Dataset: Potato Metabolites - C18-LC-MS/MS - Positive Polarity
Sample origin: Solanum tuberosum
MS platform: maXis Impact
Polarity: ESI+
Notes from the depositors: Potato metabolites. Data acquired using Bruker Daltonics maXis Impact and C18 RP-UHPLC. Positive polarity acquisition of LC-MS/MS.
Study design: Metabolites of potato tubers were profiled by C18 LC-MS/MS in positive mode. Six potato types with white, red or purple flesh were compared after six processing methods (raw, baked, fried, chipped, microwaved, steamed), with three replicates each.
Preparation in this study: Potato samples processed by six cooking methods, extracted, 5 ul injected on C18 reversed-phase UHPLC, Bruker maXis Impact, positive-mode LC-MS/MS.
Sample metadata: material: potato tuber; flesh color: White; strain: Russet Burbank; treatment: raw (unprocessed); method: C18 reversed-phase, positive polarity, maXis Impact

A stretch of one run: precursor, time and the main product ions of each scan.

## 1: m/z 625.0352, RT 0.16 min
| m/z | rel. int. |
|---|---|
| 393.972 | 3 |
| 413.978 | 4 |
| 415.971 | 4 |
| 455.988 | 5 |
| 475.993 | 5 |
| 477.990 | 7 |
| 540.004 | 19 |
| 541.007 | 6 |
| 558.014 | 7 |
| 622.029 | 100 |
| 623.032 | 36 |

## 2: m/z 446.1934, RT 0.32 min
| m/z | rel. int. |
|---|---|
| 86.061 | 27 |
| 87.047 | 31 |
| 88.046 | 10 |
| 88.074 | 6 |
| 97.033 | 8 |
| 104.072 | 100 |
| 109.033 | 13 |
| 118.085 | 9 |
| 119.020 | 7 |
| 124.037 | 6 |
| 127.038 | 4 |
| 131.070 | 11 |
| 140.103 | 6 |
| 156.020 | 6 |
| 158.060 | 7 |
| 161.137 | 7 |
| 184.031 | 8 |
| 194.082 | 7 |
| 200.084 | 8 |
| 210.975 | 6 |
| 214.973 | 6 |
| 218.086 | 6 |
| 224.079 | 7 |
| 226.091 | 14 |
| 234.118 | 6 |
| 252.962 | 6 |
| 260.099 | 6 |
| 270.091 | 10 |
| 296.069 | 10 |

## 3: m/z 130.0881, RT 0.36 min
| m/z | rel. int. |
|---|---|
| 84.051 | 4 |
| 84.083 | 100 |
| 84.114 | 4 |
| 85.086 | 16 |
| 86.092 | 5 |
| 112.076 | 11 |
| 130.088 | 4 |

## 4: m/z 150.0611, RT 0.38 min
| m/z | rel. int. |
|---|---|
| 74.020 | 8 |
| 77.013 | 14 |
| 78.999 | 11 |
| 84.049 | 7 |
| 85.009 | 14 |
| 85.046 | 11 |
| 85.111 | 6 |
| 86.991 | 12 |
| 87.028 | 56 |
| 88.034 | 21 |
| 89.026 | 15 |
| 90.039 | 12 |
| 91.028 | 9 |
| 93.009 | 11 |
| 101.049 | 8 |
| 102.056 | 100 |
| 103.034 | 16 |
| 103.059 | 11 |
| 104.054 | 36 |
| 105.001 | 26 |
| 105.023 | 7 |
| 105.038 | 13 |
| 105.058 | 27 |
| 106.041 | 10 |
| 107.036 | 7 |
| 110.036 | 15 |
| 113.089 | 10 |
| 133.033 | 49 |
| 134.037 | 7 |
| 135.035 | 14 |

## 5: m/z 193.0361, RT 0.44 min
| m/z | rel. int. |
|---|---|
| 79.057 | 4 |
| 87.010 | 22 |
| 105.017 | 6 |
| 107.054 | 8 |
| 111.008 | 100 |
| 111.034 | 8 |
| 112.011 | 11 |
| 115.006 | 6 |
| 116.013 | 7 |
| 118.076 | 5 |
| 129.018 | 15 |
| 131.019 | 3 |
| 133.037 | 5 |
| 139.003 | 55 |
| 140.008 | 6 |
| 148.042 | 4 |
| 149.098 | 3 |
| 151.071 | 7 |
| 152.073 | 4 |
| 152.127 | 7 |
| 157.010 | 4 |
| 178.074 | 3 |

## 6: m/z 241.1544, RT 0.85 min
| m/z | rel. int. |
|---|---|
| 84.081 | 12 |
| 95.030 | 11 |
| 98.059 | 7 |
| 110.074 | 17 |
| 114.054 | 5 |
| 126.086 | 7 |
| 128.108 | 5 |
| 129.061 | 5 |
| 134.059 | 13 |
| 136.935 | 6 |
| 138.056 | 5 |
| 139.002 | 7 |
| 139.970 | 8 |
| 148.070 | 6 |
| 150.059 | 7 |
| 152.069 | 8 |
| 152.909 | 7 |
| 156.065 | 5 |
| 156.993 | 5 |
| 160.043 | 6 |
| 162.902 | 5 |
| 164.982 | 6 |
| 167.857 | 6 |
| 168.101 | 5 |
| 170.914 | 6 |
| 172.949 | 6 |
| 173.098 | 6 |
| 177.106 | 6 |
| 183.855 | 7 |
| 188.921 | 5 |
| 188.973 | 5 |
| 189.931 | 8 |
| 196.098 | 16 |
| 199.112 | 5 |
| 238.099 | 5 |
| 241.152 | 100 |

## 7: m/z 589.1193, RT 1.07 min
| m/z | rel. int. |
|---|---|
| 136.060 | 41 |
| 190.002 | 10 |
| 191.999 | 9 |
| 202.963 | 10 |
| 203.101 | 10 |
| 206.998 | 11 |
| 207.992 | 45 |
| 220.003 | 10 |
| 226.001 | 26 |
| 233.999 | 9 |
| 238.028 | 9 |
| 248.007 | 19 |
| 250.002 | 46 |
| 250.998 | 10 |
| 260.127 | 9 |
| 261.999 | 24 |
| 267.004 | 9 |
| 268.014 | 8 |
| 268.103 | 47 |
| 276.018 | 14 |
| 280.009 | 11 |
| 292.002 | 10 |
| 304.009 | 14 |
| 305.982 | 9 |
| 317.019 | 9 |
| 322.022 | 62 |
| 323.022 | 11 |
| 324.031 | 14 |
| 338.044 | 9 |
| 339.025 | 10 |
| 340.035 | 100 |
| 341.034 | 20 |
| 342.032 | 12 |
| 357.047 | 9 |
| 457.082 | 18 |
| 458.078 | 9 |

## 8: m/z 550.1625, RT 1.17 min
| m/z | rel. int. |
|---|---|
| 120.080 | 32 |
| 142.940 | 6 |
| 160.986 | 5 |
| 166.085 | 14 |
| 174.020 | 11 |
| 176.015 | 46 |
| 177.015 | 6 |
| 178.018 | 8 |
| 190.017 | 6 |
| 191.024 | 7 |
| 192.010 | 6 |
| 193.031 | 5 |
| 193.983 | 6 |
| 218.006 | 8 |
| 220.004 | 25 |
| 221.007 | 6 |
| 222.020 | 36 |
| 223.021 | 8 |
| 236.021 | 5 |
| 238.016 | 31 |
| 239.022 | 11 |
| 255.002 | 20 |
| 294.031 | 7 |
| 321.066 | 11 |
| 323.087 | 6 |
| 337.083 | 6 |
| 339.077 | 33 |
| 340.081 | 14 |
| 341.087 | 6 |
| 366.078 | 8 |
| 367.073 | 43 |
| 368.071 | 11 |
| 384.086 | 11 |
| 385.084 | 100 |
| 386.086 | 37 |
| 387.083 | 15 |

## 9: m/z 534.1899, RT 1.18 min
| m/z | rel. int. |
|---|---|
| 91.057 | 14 |
| 104.055 | 9 |
| 118.960 | 9 |
| 120.081 | 18 |
| 149.058 | 11 |
| 159.188 | 12 |
| 165.022 | 8 |
| 166.085 | 17 |
| 173.057 | 8 |
| 174.035 | 33 |
| 175.033 | 11 |
| 180.034 | 10 |
| 181.014 | 8 |
| 184.998 | 9 |
| 204.033 | 67 |
| 205.004 | 8 |
| 205.035 | 14 |
| 206.979 | 8 |
| 210.046 | 8 |
| 220.014 | 8 |
| 222.043 | 50 |
| 223.049 | 19 |
| 240.055 | 45 |
| 310.050 | 9 |
| 348.075 | 8 |
| 351.118 | 8 |
| 352.120 | 16 |
| 368.035 | 75 |
| 369.041 | 23 |
| 369.112 | 100 |
| 370.008 | 8 |
| 370.117 | 25 |
| 384.179 | 8 |
| 387.124 | 32 |
| 395.101 | 8 |
| 409.059 | 8 |

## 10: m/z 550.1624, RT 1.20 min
| m/z | rel. int. |
|---|---|
| 100.958 | 5 |
| 120.080 | 25 |
| 166.087 | 5 |
| 174.020 | 6 |
| 176.016 | 46 |
| 177.010 | 12 |
| 178.020 | 11 |
| 192.009 | 14 |
| 196.021 | 10 |
| 220.004 | 29 |
| 220.079 | 5 |
| 221.006 | 6 |
| 222.020 | 36 |
| 223.017 | 11 |
| 232.029 | 6 |
| 237.032 | 7 |
| 238.015 | 60 |
| 239.021 | 6 |
| 255.003 | 9 |
| 287.021 | 5 |
| 294.031 | 7 |
| 294.080 | 7 |
| 297.078 | 7 |
| 321.067 | 13 |
| 323.079 | 13 |
| 339.079 | 41 |
| 340.083 | 7 |
| 349.065 | 7 |
| 366.077 | 8 |
| 367.076 | 55 |
| 368.079 | 11 |
| 383.087 | 7 |
| 384.089 | 7 |
| 385.085 | 100 |
| 386.086 | 28 |
| 387.092 | 13 |

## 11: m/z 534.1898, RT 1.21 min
| m/z | rel. int. |
|---|---|
| 116.012 | 8 |
| 120.080 | 22 |
| 131.051 | 9 |
| 147.007 | 14 |
| 150.055 | 7 |
| 166.084 | 13 |
| 167.036 | 7 |
| 167.094 | 7 |
| 174.037 | 39 |
| 175.045 | 8 |
| 176.045 | 18 |
| 178.055 | 11 |
| 184.047 | 9 |
| 186.019 | 12 |
| 189.060 | 7 |
| 204.034 | 91 |
| 204.103 | 7 |
| 205.010 | 8 |
| 205.035 | 32 |
| 218.042 | 8 |
| 222.042 | 91 |
| 240.056 | 40 |
| 241.087 | 9 |
| 244.045 | 8 |
| 302.155 | 8 |
| 350.035 | 8 |
| 351.105 | 15 |
| 368.035 | 59 |
| 369.038 | 19 |
| 369.112 | 100 |
| 369.198 | 11 |
| 370.114 | 26 |
| 371.119 | 7 |
| 372.442 | 8 |
| 387.127 | 24 |
| 413.099 | 7 |

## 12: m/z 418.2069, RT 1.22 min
| m/z | rel. int. |
|---|---|
| 103.054 | 4 |
| 120.080 | 100 |
| 121.084 | 10 |
| 131.051 | 8 |
| 145.063 | 3 |
| 149.058 | 8 |
| 166.086 | 49 |
| 167.088 | 8 |
| 251.037 | 3 |

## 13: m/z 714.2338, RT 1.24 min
| m/z | rel. int. |
|---|---|
| 120.083 | 4 |
| 165.972 | 4 |
| 176.016 | 6 |
| 178.997 | 4 |
| 220.008 | 4 |
| 222.022 | 5 |
| 238.017 | 5 |
| 294.082 | 6 |
| 321.076 | 3 |
| 339.076 | 12 |
| 340.085 | 9 |
| 367.074 | 10 |
| 383.087 | 11 |
| 384.089 | 7 |
| 385.085 | 100 |
| 386.085 | 28 |
| 387.083 | 15 |

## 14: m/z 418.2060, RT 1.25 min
| m/z | rel. int. |
|---|---|
| 91.052 | 4 |
| 103.059 | 4 |
| 107.049 | 5 |
| 120.041 | 3 |
| 120.080 | 100 |
| 120.106 | 5 |
| 121.083 | 20 |
| 131.049 | 8 |
| 149.060 | 9 |
| 166.087 | 56 |
| 167.089 | 5 |
| 182.040 | 3 |
| 222.038 | 3 |

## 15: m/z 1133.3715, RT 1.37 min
| m/z | rel. int. |
|---|---|
| 137.051 | 5 |
| 151.065 | 8 |
| 152.056 | 99 |
| 153.060 | 12 |
| 154.099 | 4 |
| 160.951 | 4 |
| 258.955 | 5 |
| 284.098 | 100 |
| 285.099 | 20 |
| 286.106 | 4 |
| 294.329 | 4 |
| 306.080 | 11 |
| 323.076 | 6 |
| 324.053 | 4 |
| 375.025 | 5 |
| 414.000 | 5 |
| 420.099 | 4 |
| 445.108 | 5 |
| 567.187 | 16 |
| 568.187 | 6 |
| 569.170 | 4 |
| 584.004 | 4 |
| 589.178 | 5 |
| 590.178 | 4 |
| 624.219 | 4 |
| 638.563 | 4 |
| 669.641 | 5 |
| 756.967 | 5 |
| 783.069 | 5 |
| 799.260 | 6 |
| 819.106 | 5 |
| 827.133 | 4 |
| 836.054 | 4 |
| 880.160 | 5 |
| 889.357 | 4 |
| 1119.248 | 4 |

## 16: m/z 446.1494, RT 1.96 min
| m/z | rel. int. |
|---|---|
| 97.035 | 9 |
| 98.973 | 9 |
| 110.028 | 6 |
| 110.074 | 8 |
| 129.100 | 5 |
| 135.032 | 12 |
| 136.029 | 6 |
| 137.079 | 5 |
| 142.937 | 10 |
| 149.020 | 6 |
| 152.057 | 100 |
| 152.089 | 11 |
| 153.059 | 20 |
| 175.074 | 6 |
| 178.982 | 7 |
| 180.945 | 7 |
| 186.021 | 5 |
| 201.036 | 6 |
| 201.095 | 6 |
| 204.027 | 6 |
| 236.987 | 7 |
| 238.947 | 6 |
| 241.984 | 6 |
| 243.036 | 6 |
| 247.837 | 6 |
| 281.073 | 5 |
| 281.116 | 6 |
| 283.006 | 8 |
| 292.002 | 6 |
| 294.927 | 8 |
| 323.230 | 6 |
| 335.903 | 7 |
| 348.192 | 5 |
| 361.976 | 6 |
| 368.981 | 5 |
| 369.241 | 5 |

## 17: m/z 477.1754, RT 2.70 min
| m/z | rel. int. |
|---|---|
| 108.054 | 9 |
| 128.005 | 21 |
| 134.049 | 8 |
| 140.106 | 9 |
| 146.010 | 22 |
| 150.990 | 9 |
| 151.044 | 8 |
| 155.996 | 9 |
| 182.951 | 9 |
| 185.069 | 9 |
| 192.013 | 10 |
| 200.059 | 24 |
| 210.041 | 12 |
| 211.038 | 9 |
| 218.064 | 28 |
| 220.085 | 8 |
| 236.083 | 9 |
| 240.055 | 11 |
| 247.005 | 8 |
| 257.160 | 9 |
| 258.068 | 100 |
| 258.881 | 11 |
| 260.068 | 8 |
| 260.175 | 12 |
| 262.042 | 10 |
| 276.075 | 82 |
| 277.077 | 26 |
| 294.085 | 19 |
| 297.058 | 12 |
| 337.154 | 9 |
| 352.345 | 8 |
| 385.175 | 11 |
| 388.062 | 10 |
| 429.149 | 13 |
| 459.165 | 12 |
| 477.176 | 14 |

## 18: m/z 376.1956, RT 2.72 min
| m/z | rel. int. |
|---|---|
| 84.081 | 16 |
| 114.065 | 10 |
| 123.115 | 15 |
| 132.079 | 9 |
| 132.958 | 10 |
| 144.059 | 11 |
| 154.072 | 8 |
| 158.101 | 9 |
| 164.020 | 10 |
| 177.042 | 16 |
| 182.041 | 16 |
| 192.877 | 8 |
| 198.086 | 8 |
| 200.059 | 14 |
| 208.946 | 9 |
| 209.110 | 12 |
| 214.105 | 8 |
| 215.998 | 9 |
| 216.085 | 15 |
| 219.042 | 8 |
| 236.077 | 23 |
| 236.121 | 8 |
| 240.042 | 9 |
| 255.238 | 8 |
| 271.034 | 9 |
| 276.108 | 100 |
| 277.113 | 18 |
| 281.106 | 9 |
| 289.908 | 9 |
| 295.140 | 9 |
| 302.118 | 12 |
| 332.827 | 8 |
| 336.213 | 8 |
| 336.942 | 8 |
| 358.176 | 8 |
| 376.201 | 21 |

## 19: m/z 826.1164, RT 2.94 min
| m/z | rel. int. |
|---|---|
| 188.071 | 47 |
| 189.073 | 5 |
| 205.096 | 20 |
| 622.028 | 100 |
| 623.029 | 12 |

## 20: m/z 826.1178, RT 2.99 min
| m/z | rel. int. |
|---|---|
| 146.059 | 3 |
| 188.071 | 41 |
| 189.073 | 4 |
| 205.097 | 18 |
| 622.028 | 100 |
| 623.031 | 13 |

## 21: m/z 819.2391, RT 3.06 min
| m/z | rel. int. |
|---|---|
| 146.060 | 7 |
| 188.070 | 88 |
| 189.073 | 13 |
| 205.097 | 100 |
| 206.100 | 19 |

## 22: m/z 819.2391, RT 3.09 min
| m/z | rel. int. |
|---|---|
| 188.071 | 91 |
| 189.073 | 13 |
| 205.098 | 100 |
| 206.100 | 14 |
| 409.190 | 3 |

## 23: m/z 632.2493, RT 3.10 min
| m/z | rel. int. |
|---|---|
| 113.090 | 15 |
| 116.074 | 18 |
| 132.083 | 15 |
| 142.066 | 11 |
| 146.062 | 15 |
| 147.063 | 10 |
| 159.012 | 11 |
| 188.071 | 100 |
| 189.076 | 40 |
| 190.090 | 17 |
| 205.097 | 39 |
| 224.023 | 10 |
| 227.077 | 10 |
| 242.032 | 20 |
| 243.040 | 10 |
| 261.056 | 21 |
| 279.072 | 25 |
| 280.076 | 18 |
| 284.202 | 12 |
| 297.048 | 15 |
| 315.061 | 10 |
| 322.069 | 10 |
| 334.089 | 14 |
| 342.989 | 13 |
| 370.135 | 13 |
| 389.965 | 10 |
| 402.114 | 18 |
| 411.105 | 10 |
| 428.103 | 35 |
| 430.123 | 15 |
| 447.134 | 65 |
| 448.138 | 19 |
| 449.142 | 12 |
| 467.026 | 15 |
| 467.103 | 10 |
| 534.099 | 12 |

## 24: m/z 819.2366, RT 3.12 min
| m/z | rel. int. |
|---|---|
| 146.061 | 3 |
| 188.071 | 55 |
| 189.073 | 12 |
| 205.097 | 100 |
| 206.100 | 17 |
| 410.199 | 5 |

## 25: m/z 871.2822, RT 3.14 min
| m/z | rel. int. |
|---|---|
| 110.977 | 7 |
| 162.045 | 11 |
| 188.066 | 25 |
| 205.099 | 34 |
| 205.779 | 7 |
| 228.085 | 8 |
| 241.044 | 7 |
| 245.003 | 8 |
| 277.026 | 14 |
| 278.030 | 10 |
| 332.039 | 8 |
| 333.037 | 17 |
| 373.118 | 10 |
| 389.078 | 8 |
| 404.092 | 9 |
| 416.046 | 7 |
| 421.127 | 7 |
| 446.079 | 22 |
| 447.088 | 9 |
| 449.124 | 10 |
| 460.095 | 7 |
| 461.109 | 13 |
| 461.384 | 7 |
| 462.101 | 9 |
| 463.011 | 8 |
| 463.105 | 100 |
| 463.201 | 12 |
| 464.110 | 32 |
| 465.105 | 15 |
| 466.109 | 11 |
| 474.101 | 7 |
| 674.162 | 7 |
| 721.108 | 8 |
| 722.123 | 11 |
| 738.622 | 9 |
| 866.879 | 12 |

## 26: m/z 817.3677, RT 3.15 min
| m/z | rel. int. |
|---|---|
| 146.060 | 7 |
| 188.071 | 76 |
| 188.129 | 4 |
| 189.072 | 6 |
| 205.097 | 100 |
| 205.244 | 3 |
| 206.099 | 16 |
| 207.107 | 6 |
| 409.189 | 7 |
| 594.192 | 3 |
| 614.044 | 3 |
| 615.007 | 5 |

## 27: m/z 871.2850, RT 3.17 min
| m/z | rel. int. |
|---|---|
| 112.046 | 12 |
| 113.056 | 15 |
| 130.064 | 15 |
| 170.054 | 9 |
| 188.074 | 21 |
| 205.097 | 18 |
| 206.095 | 7 |
| 245.040 | 8 |
| 249.012 | 8 |
| 279.060 | 9 |
| 287.055 | 10 |
| 301.064 | 10 |
| 332.023 | 17 |
| 339.084 | 13 |
| 372.121 | 14 |
| 380.210 | 9 |
| 419.136 | 9 |
| 426.177 | 9 |
| 445.084 | 8 |
| 446.077 | 29 |
| 458.144 | 10 |
| 462.108 | 20 |
| 462.829 | 9 |
| 463.106 | 100 |
| 464.105 | 39 |
| 465.107 | 24 |
| 466.416 | 9 |
| 468.122 | 8 |
| 469.259 | 9 |
| 472.974 | 8 |
| 519.160 | 8 |
| 536.081 | 8 |
| 559.629 | 10 |
| 680.013 | 8 |
| 723.163 | 8 |
| 727.961 | 13 |

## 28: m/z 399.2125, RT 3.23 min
| m/z | rel. int. |
|---|---|
| 118.068 | 4 |
| 132.083 | 7 |
| 136.062 | 3 |
| 144.079 | 7 |
| 146.059 | 36 |
| 159.091 | 7 |
| 170.057 | 3 |
| 188.071 | 100 |
| 189.074 | 18 |
| 205.097 | 15 |

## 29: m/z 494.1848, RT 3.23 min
| m/z | rel. int. |
|---|---|
| 118.066 | 5 |
| 132.083 | 5 |
| 138.055 | 8 |
| 142.052 | 6 |
| 143.073 | 5 |
| 144.078 | 12 |
| 146.058 | 17 |
| 147.065 | 5 |
| 148.060 | 10 |
| 157.077 | 5 |
| 159.094 | 4 |
| 170.999 | 5 |
| 176.968 | 4 |
| 178.064 | 5 |
| 187.075 | 5 |
| 188.069 | 100 |
| 189.077 | 7 |
| 190.084 | 11 |
| 205.098 | 18 |
| 206.054 | 5 |
| 207.111 | 4 |
| 214.042 | 7 |
| 215.054 | 5 |
| 241.122 | 5 |
| 243.047 | 7 |
| 244.044 | 10 |
| 244.092 | 5 |
| 261.052 | 11 |
| 262.062 | 6 |
| 270.030 | 5 |
| 273.067 | 4 |
| 279.060 | 6 |
| 305.020 | 7 |
| 345.153 | 4 |
| 373.006 | 4 |
| 430.849 | 4 |

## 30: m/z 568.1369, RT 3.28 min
| m/z | rel. int. |
|---|---|
| 84.048 | 6 |
| 85.042 | 7 |
| 92.017 | 9 |
| 130.052 | 24 |
| 131.047 | 14 |
| 136.038 | 15 |
| 140.013 | 17 |
| 160.008 | 12 |
| 168.014 | 11 |
| 170.026 | 9 |
| 177.033 | 100 |
| 186.026 | 9 |
| 188.071 | 17 |
| 193.064 | 8 |
| 194.069 | 7 |
| 197.034 | 10 |
| 211.073 | 14 |
| 215.048 | 13 |
| 231.044 | 61 |
| 232.049 | 8 |
| 235.021 | 19 |
| 243.042 | 40 |
| 244.047 | 11 |
| 245.060 | 16 |
| 271.019 | 16 |
| 288.071 | 14 |
| 306.074 | 14 |
| 346.053 | 10 |
| 364.062 | 8 |
| 421.083 | 35 |
| 422.094 | 8 |
| 423.098 | 9 |
| 475.095 | 16 |
| 491.081 | 7 |
| 550.117 | 10 |
| 551.128 | 8 |

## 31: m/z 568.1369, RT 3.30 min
| m/z | rel. int. |
|---|---|
| 130.049 | 24 |
| 131.046 | 21 |
| 136.040 | 13 |
| 140.014 | 18 |
| 143.034 | 7 |
| 155.086 | 8 |
| 169.037 | 7 |
| 170.025 | 15 |
| 177.033 | 100 |
| 178.032 | 9 |
| 179.029 | 10 |
| 181.088 | 7 |
| 185.036 | 14 |
| 186.020 | 7 |
| 188.069 | 28 |
| 193.065 | 6 |
| 199.068 | 7 |
| 205.097 | 9 |
| 211.067 | 12 |
| 213.029 | 6 |
| 215.045 | 7 |
| 231.043 | 97 |
| 233.040 | 7 |
| 235.021 | 16 |
| 243.042 | 29 |
| 244.041 | 15 |
| 245.057 | 17 |
| 246.061 | 7 |
| 257.079 | 12 |
| 271.016 | 10 |
| 306.073 | 11 |
| 346.050 | 7 |
| 421.084 | 31 |
| 422.085 | 7 |
| 475.093 | 17 |
| 550.127 | 8 |

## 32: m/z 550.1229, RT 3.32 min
| m/z | rel. int. |
|---|---|
| 95.023 | 11 |
| 97.027 | 8 |
| 112.049 | 100 |
| 113.053 | 12 |
| 118.064 | 8 |
| 130.066 | 7 |
| 156.075 | 7 |
| 159.087 | 10 |
| 177.049 | 13 |
| 179.059 | 7 |
| 188.071 | 29 |
| 189.072 | 16 |
| 205.092 | 10 |
| 216.064 | 6 |
| 219.961 | 6 |
| 231.046 | 8 |
| 240.128 | 7 |
| 245.068 | 6 |
| 245.152 | 7 |
| 250.105 | 7 |
| 259.016 | 7 |
| 261.048 | 6 |
| 262.078 | 8 |
| 277.039 | 8 |
| 312.950 | 6 |
| 320.117 | 7 |
| 324.132 | 7 |
| 346.080 | 9 |
| 370.882 | 9 |
| 374.998 | 7 |
| 376.065 | 6 |
| 419.134 | 7 |
| 423.967 | 7 |
| 430.779 | 7 |
| 445.150 | 12 |
| 495.139 | 7 |

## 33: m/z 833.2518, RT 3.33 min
| m/z | rel. int. |
|---|---|
| 77.929 | 4 |
| 91.040 | 8 |
| 146.058 | 10 |
| 163.054 | 4 |
| 185.038 | 4 |
| 188.071 | 91 |
| 189.076 | 17 |
| 191.083 | 4 |
| 205.097 | 100 |
| 206.101 | 14 |
| 207.098 | 6 |
| 207.887 | 4 |
| 212.088 | 4 |
| 217.110 | 4 |
| 235.001 | 4 |
| 270.137 | 4 |
| 277.117 | 4 |
| 324.998 | 4 |
| 369.119 | 4 |
| 409.188 | 5 |
| 422.045 | 5 |
| 426.008 | 4 |
| 490.125 | 4 |
| 492.602 | 6 |
| 531.125 | 4 |
| 531.538 | 5 |
| 537.546 | 5 |
| 550.881 | 4 |
| 567.132 | 4 |
| 584.475 | 4 |
| 624.095 | 4 |
| 628.513 | 4 |
| 651.231 | 4 |
| 703.060 | 4 |
| 725.212 | 4 |
| 770.010 | 5 |

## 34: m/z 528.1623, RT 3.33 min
| m/z | rel. int. |
|---|---|
| 112.088 | 4 |
| 117.072 | 4 |
| 118.064 | 5 |
| 132.085 | 4 |
| 144.078 | 5 |
| 146.060 | 19 |
| 156.045 | 5 |
| 159.090 | 5 |
| 169.097 | 4 |
| 181.046 | 3 |
| 188.071 | 100 |
| 189.074 | 14 |
| 205.097 | 28 |
| 206.100 | 8 |
| 213.088 | 6 |
| 245.114 | 5 |
| 447.128 | 3 |

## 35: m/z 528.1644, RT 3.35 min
| m/z | rel. int. |
|---|---|
| 146.060 | 13 |
| 188.070 | 100 |
| 189.073 | 13 |
| 190.074 | 5 |
| 205.096 | 17 |
| 206.103 | 3 |
| 213.085 | 4 |
| 245.114 | 6 |

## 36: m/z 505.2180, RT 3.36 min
| m/z | rel. int. |
|---|---|
| 144.080 | 5 |
| 146.060 | 20 |
| 147.061 | 4 |
| 159.091 | 4 |
| 188.071 | 100 |
| 189.075 | 21 |
| 205.097 | 18 |
| 206.099 | 5 |

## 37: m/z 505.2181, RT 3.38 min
| m/z | rel. int. |
|---|---|
| 144.081 | 7 |
| 146.060 | 13 |
| 159.091 | 5 |
| 188.071 | 100 |
| 188.126 | 4 |
| 189.073 | 13 |
| 205.097 | 20 |
| 206.101 | 5 |

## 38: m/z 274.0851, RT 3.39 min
| m/z | rel. int. |
|---|---|
| 84.040 | 4 |
| 93.000 | 4 |
| 98.057 | 4 |
| 111.044 | 5 |
| 114.044 | 6 |
| 115.054 | 4 |
| 124.007 | 4 |
| 144.064 | 4 |
| 150.014 | 4 |
| 155.057 | 4 |
| 157.077 | 4 |
| 158.057 | 5 |
| 160.036 | 9 |
| 161.046 | 4 |
| 164.070 | 4 |
| 171.067 | 7 |
| 172.093 | 7 |
| 173.067 | 4 |
| 175.090 | 5 |
| 176.074 | 18 |
| 186.057 | 17 |
| 187.054 | 6 |
| 192.065 | 14 |
| 200.082 | 13 |
| 201.068 | 14 |
| 203.079 | 35 |
| 204.082 | 5 |
| 213.066 | 21 |
| 214.078 | 5 |
| 219.961 | 4 |
| 221.101 | 4 |
| 228.076 | 100 |
| 229.078 | 27 |
| 230.091 | 15 |
| 251.159 | 4 |
| 274.081 | 25 |

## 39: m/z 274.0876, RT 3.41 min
| m/z | rel. int. |
|---|---|
| 97.020 | 4 |
| 113.035 | 4 |
| 116.072 | 5 |
| 120.086 | 8 |
| 124.038 | 3 |
| 135.044 | 3 |
| 150.017 | 3 |
| 156.043 | 7 |
| 157.072 | 4 |
| 160.041 | 11 |
| 162.052 | 5 |
| 172.084 | 5 |
| 174.059 | 10 |
| 175.061 | 4 |
| 176.072 | 16 |
| 177.078 | 5 |
| 182.073 | 4 |
| 185.067 | 5 |
| 186.055 | 13 |
| 187.068 | 5 |
| 191.878 | 3 |
| 192.062 | 6 |
| 200.082 | 17 |
| 201.064 | 9 |
| 201.133 | 4 |
| 203.082 | 30 |
| 204.087 | 4 |
| 208.065 | 4 |
| 210.068 | 5 |
| 213.068 | 16 |
| 214.067 | 4 |
| 221.102 | 4 |
| 228.076 | 100 |
| 229.076 | 18 |
| 230.093 | 9 |
| 274.084 | 19 |

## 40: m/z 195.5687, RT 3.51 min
| m/z | rel. int. |
|---|---|
| 90.041 | 5 |
| 99.057 | 11 |
| 100.047 | 6 |
| 104.049 | 10 |
| 106.047 | 44 |
| 107.052 | 7 |
| 108.066 | 5 |
| 112.047 | 7 |
| 113.054 | 100 |
| 114.056 | 7 |
| 116.048 | 9 |
| 117.057 | 4 |
| 118.048 | 11 |
| 119.059 | 8 |
| 122.061 | 16 |
| 127.062 | 16 |
| 128.063 | 8 |
| 130.063 | 8 |
| 134.059 | 8 |
| 139.054 | 5 |
| 144.044 | 6 |
| 152.063 | 11 |
| 153.071 | 5 |
| 154.065 | 24 |
| 155.071 | 11 |
| 156.080 | 5 |
| 161.071 | 9 |
| 167.074 | 6 |
| 168.080 | 14 |
| 170.095 | 6 |
| 180.080 | 10 |
| 181.082 | 5 |
| 182.062 | 7 |
| 183.068 | 18 |
| 184.073 | 6 |
| 194.059 | 12 |
